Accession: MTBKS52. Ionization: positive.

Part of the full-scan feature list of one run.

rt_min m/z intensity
4.31 340.073 1.3e1
4.32 618.150 1.9e1
4.34 666.189 2.1e1
4.35 566.172 3.7e1
4.35 817.200 3.2e1
4.35 359.227 2.4e1
4.35 623.138 1.5e1
4.36 128.952 5.2e1
4.36 593.145 4.8e1
4.36 186.957 2.8e1
4.36 145.938 1.5e1
4.36 332.203 1.3e1
4.37 111.021 2.5e1
4.38 741.201 6.6e1
4.38 113.963 4.7e1
4.39 197.084 5.1e1
4.39 147.050 1.5e1
4.39 111.982 1.3e1
4.40 799.148 2.9e1
4.41 755.177 5.5e1
4.41 761.219 3.9e1
4.41 772.196 2.2e1
4.41 1381.361 5.4e1
4.41 1543.390 4.2e1
4.41 825.160 1.5e1
4.42 1303.247 7.3e1
4.42 791.211 4.9e1
4.42 841.114 4.9e1
4.42 1464.259 3.7e1
4.42 485.249 1.2e1
4.43 820.187 3.7e1
4.43 465.120 1.8e1
4.44 219.100 6.6e1
4.44 663.123 4.1e1
4.44 785.184 3.4e1
4.44 1926.390 1.5e1
4.45 648.159 2.5e1
4.46 804.413 2.8e1
4.46 804.098 2.4e1
4.46 177.058 1.3e1
4.48 579.168 7.4e1
4.48 611.158 7.1e1
4.48 612.148 2.3e1
4.49 737.069 6.4e1
4.49 130.964 4.6e1
4.50 209.077 1.3e1
4.51 496.220 3.8e1
4.51 581.152 1.4e1
4.52 514.900 3.9e1
4.52 678.062 2.0e1
4.52 158.006 2.6e1
4.53 655.134 2.4e1
4.53 112.015 1.3e1
4.54 593.156 6.0e1
4.54 699.144 3.1e1
4.54 580.176 2.1e1
4.54 701.109 2.0e1
4.55 579.163 6.0e1
4.55 597.176 3.2e1
4.57 113.966 4.8e1
4.57 423.133 2.1e1
4.57 147.042 2.0e1
4.57 439.086 1.4e1
4.58 141.959 4.1e1
4.58 480.229 2.7e1
4.59 115.965 1.4e1
4.60 788.197 7.1e1
4.60 302.203 4.4e1
4.60 612.165 2.0e1
4.62 489.254 1.2e1
4.63 113.963 4.9e1
4.63 611.153 4.8e1
4.63 581.153 4.7e1
4.65 369.122 2.5e1
4.66 544.167 3.9e1
4.66 578.149 2.3e1
4.66 671.176 2.3e1
4.66 193.085 2.1e1
4.67 137.059 6.8e1
4.68 789.190 3.3e1
4.69 546.099 2.3e1
4.70 540.235 5.3e1
4.70 128.950 3.4e1
4.71 263.095 2.8e1
4.71 154.995 1.3e1
4.72 102.097 1.3e1
4.73 754.251 3.6e1
4.75 158.006 2.9e1
4.76 656.181 2.3e1
4.76 177.053 1.3e1
4.78 186.955 2.2e1
4.80 787.209 3.3e1
4.81 113.966 5.5e1
4.81 141.962 4.0e1
4.81 112.018 1.3e1
4.82 757.184 2.5e1
4.82 110.018 1.2e1
4.83 111.019 4.1e1
4.84 758.671 4.7e1
4.84 758.009 4.6e1
4.85 857.140 3.2e1
4.85 375.004 1.7e1
4.85 147.046 5.9e1
4.85 812.659 3.3e1
4.86 815.181 3.2e1
4.86 1573.408 2.3e1
4.87 795.118 5.5e1
4.87 195.061 2.8e1
4.88 1541.410 7.0e1
4.88 793.187 5.8e1
4.88 1263.319 4.4e1
4.88 1596.347 3.8e1
4.89 1594.322 4.7e1
4.89 624.271 2.7e1
4.89 413.569 1.6e1
4.90 770.196 5.3e1
4.90 827.123 3.2e1
4.90 785.196 2.7e1
4.90 414.066 1.7e1
4.90 810.174 1.4e1
4.90 648.063 3.3e1
4.93 385.130 7.0e1
4.93 113.966 5.0e1
4.93 463.120 4.3e1
4.93 247.135 1.9e1
4.93 641.172 1.4e1
4.94 851.246 3.4e1
4.95 175.148 4.3e1
4.95 607.153 2.1e1
4.95 111.985 1.5e1
4.96 128.952 4.3e1
4.96 207.063 5.8e1
4.97 186.958 2.6e1
4.97 156.973 1.4e1
4.98 579.161 4.9e1
4.98 330.173 2.4e1
4.99 182.191 5.1e1
5.00 141.961 4.4e1
5.02 569.815 5.8e1
5.02 565.151 1.6e1
5.02 130.007 1.5e1
5.03 594.261 5.7e1
5.04 438.106 3.8e1
5.04 638.181 3.4e1
5.05 851.242 1.3e1
5.06 701.163 4.7e1
5.06 102.014 1.6e1
5.07 656.173 3.1e1
5.07 624.269 2.7e1
5.07 113.967 5.7e1
5.07 111.018 4.4e1
5.07 589.189 4.1e1
5.07 131.086 2.4e1
5.08 169.977 1.4e1
5.11 442.224 4.6e1
5.12 127.041 4.0e1
5.12 163.061 2.8e1
5.12 596.151 2.1e1
5.12 103.036 1.4e1
5.12 145.052 2.4e1
5.12 479.117 2.3e1
5.12 111.984 2.1e1
5.13 838.406 2.0e1
5.13 331.078 1.9e1
5.13 177.057 1.4e1
5.14 595.164 6.4e1
5.14 569.180 5.5e1
5.14 133.100 1.8e1
5.15 393.199 3.5e1
5.16 158.003 2.8e1
5.17 169.981 1.6e1
5.17 110.016 1.3e1
5.18 799.159 6.6e1
5.18 588.321 4.1e1
5.19 336.185 2.6e1
5.19 655.194 2.1e1
5.20 297.223 2.3e1
5.21 786.209 1.6e1
5.23 339.118 1.9e1
5.23 112.017 2.3e1
5.23 191.148 1.4e1
5.24 371.210 1.2e1
5.25 802.195 1.6e1
5.25 111.983 1.3e1
5.26 263.973 2.9e1
5.26 105.032 2.9e1
5.27 891.170 6.1e1
5.27 858.159 2.4e1
5.28 787.195 1.4e1
5.29 186.954 2.4e1
5.29 877.166 1.9e1
5.29 525.115 4.1e1
5.29 633.070 2.8e1
5.30 1018.248 2.0e1
5.30 1008.610 1.3e1
5.31 354.085 7.1e1
5.31 592.052 5.4e1
5.31 1040.155 3.4e1
5.32 757.185 6.3e1
5.32 522.241 6.1e1
5.32 525.125 5.1e1
5.32 130.009 1.2e1
5.34 509.118 2.1e1
5.34 948.429 1.4e1
5.34 845.192 6.9e1
5.34 860.206 1.6e1
5.35 351.071 6.3e1
5.35 799.171 3.7e1
5.35 516.144 1.3e1
5.36 195.137 5.2e1
5.38 158.000 3.1e1
5.38 341.136 1.8e1
5.39 113.965 5.6e1
5.39 154.989 1.3e1
5.40 331.083 1.8e1
5.40 110.018 1.6e1
5.40 520.221 3.3e1
5.41 114.973 1.4e1
5.43 449.111 1.9e1
5.44 775.195 3.2e1
5.45 186.959 2.8e1
5.48 720.217 3.5e1
5.48 158.005 2.9e1
5.49 186.954 3.0e1
5.51 833.228 7.0e1
5.51 115.966 1.9e1
5.53 771.207 4.8e1
5.53 655.170 1.7e1
5.54 790.161 3.4e1
5.54 803.223 1.6e1
5.54 111.980 1.3e1
5.55 671.187 5.1e1
5.55 177.055 2.0e1
5.56 715.191 4.1e1
5.56 716.179 1.9e1
5.56 115.962 1.9e1
5.57 158.001 2.8e1
5.57 558.167 2.6e1
5.57 127.040 1.3e1
5.58 620.231 1.5e1
5.62 741.196 2.0e1
5.65 720.223 5.3e1
5.65 563.277 3.1e1
5.68 110.017 2.2e1
5.69 186.956 3.4e1
5.69 130.003 1.8e1
5.71 100.509 1.5e1
5.72 659.168 5.3e1
5.72 493.137 5.0e1
5.72 516.246 1.4e1
5.72 741.184 4.3e1
5.72 768.289 2.4e1
5.74 773.239 4.7e1
5.75 112.019 1.6e1
5.77 130.008 1.5e1
5.78 141.957 3.7e1
5.80 331.078 6.9e1
5.81 158.003 3.1e1
5.82 1572.053 4.1e1
5.83 1312.056 1.4e1
5.84 219.101 7.0e1
5.84 719.205 3.3e1
5.85 141.959 4.4e1
5.85 1049.888 2.1e1
5.88 113.964 6.6e1
5.88 210.021 2.4e1
5.88 115.962 1.4e1
5.89 112.014 1.9e1
5.90 128.949 3.8e1
5.91 832.220 1.5e1
5.92 329.981 5.4e1
5.93 139.039 5.4e1
5.93 233.982 2.8e1
5.93 121.026 2.6e1
5.94 1023.899 1.9e1
5.94 689.192 4.3e1
5.95 112.018 2.4e1
5.96 115.963 1.4e1
5.97 130.010 1.6e1
5.98 102.014 1.6e1
5.99 186.961 3.9e1
5.99 141.960 3.8e1
5.99 111.984 2.5e1
5.99 745.199 2.4e1
6.00 158.003 2.9e1
6.00 211.138 2.1e1
6.05 700.194 6.3e1
6.05 701.184 2.4e1
6.05 130.006 1.5e1
6.07 775.195 7.4e1
6.07 631.152 4.8e1
6.07 353.077 3.4e1
6.09 765.230 1.7e1
6.11 671.180 5.2e1
6.11 331.078 4.4e1
6.12 671.195 5.4e1
6.12 527.152 2.2e1
6.12 110.020 1.7e1
6.14 130.014 1.5e1
6.15 691.205 2.7e1
6.15 100.508 1.6e1
6.16 113.965 6.6e1
6.16 1702.324 2.4e1
6.16 186.957 3.6e1
6.16 112.018 2.2e1
6.16 111.987 1.6e1
6.16 110.016 1.5e1
6.17 641.175 1.4e1
6.18 111.983 2.3e1
6.20 128.953 6.7e1
6.22 478.143 1.9e1
6.22 823.335 1.8e1
6.22 110.020 1.6e1
6.24 558.167 3.7e1
6.24 102.015 1.3e1
6.25 130.967 6.1e1
6.26 158.000 3.2e1
6.26 643.153 2.5e1
6.27 169.976 1.8e1
6.27 115.073 1.5e1
6.27 182.990 1.3e1
6.27 110.016 1.6e1
6.30 509.144 4.1e1
6.30 331.084 3.7e1
6.30 111.989 1.9e1
6.30 110.018 1.5e1
6.31 102.014 1.6e1
6.32 463.296 2.0e1
6.33 301.251 5.3e1
6.33 714.280 4.2e1
6.33 197.154 2.4e1
6.33 179.144 5.7e1
6.33 158.004 2.7e1
6.33 422.273 2.5e1
6.34 481.313 5.9e1
6.34 257.223 3.5e1
6.36 141.959 5.3e1
6.38 186.955 3.2e1
6.41 810.267 7.0e1
6.41 600.333 2.5e1
6.41 866.293 2.4e1
6.41 826.288 2.3e1
6.41 1577.516 2.1e1
6.41 479.135 1.6e1
6.41 574.180 1.4e1
6.42 556.153 6.7e1
6.42 806.189 6.0e1
6.42 1579.432 6.0e1
6.42 832.156 5.8e1
6.42 177.054 5.2e1
6.42 817.192 5.0e1
6.42 871.179 2.7e1
6.42 1540.462 2.3e1
6.42 804.215 1.8e1
6.43 779.235 6.1e1
6.43 803.193 5.3e1
6.43 158.007 2.7e1
6.43 875.180 2.5e1
6.46 169.976 1.5e1
6.47 115.966 1.9e1
6.49 166.087 2.9e1
6.49 112.961 1.8e1
6.49 145.929 1.3e1
6.49 128.952 6.0e1
6.49 102.015 1.9e1
6.49 171.990 1.4e1
6.50 130.967 6.2e1
6.51 130.010 1.4e1
6.53 100.510 1.5e1
6.56 130.007 1.8e1
6.57 102.091 1.5e1
6.60 169.985 1.6e1
6.60 186.958 4.6e1
6.62 531.287 1.4e1
6.63 186.954 3.0e1
6.64 549.306 6.2e1
6.65 158.003 3.1e1
6.67 154.992 2.2e1
6.67 139.986 1.8e1
6.67 145.939 1.4e1
6.68 115.964 2.2e1
6.73 112.016 3.6e1
6.76 838.256 2.4e1
6.76 169.982 1.8e1
6.77 557.156 2.9e1
6.77 112.961 1.2e1
6.78 130.011 1.5e1
6.79 186.955 3.7e1
6.80 130.968 5.9e1
6.80 141.959 5.4e1
6.80 100.509 1.9e1
6.81 643.166 1.3e1
6.82 114.969 1.5e1
6.83 111.983 2.4e1
6.85 186.959 4.3e1
6.87 1463.796 1.6e1
6.87 171.994 1.4e1
6.91 128.952 6.3e1
6.96 285.171 1.5e1
6.98 130.006 1.7e1
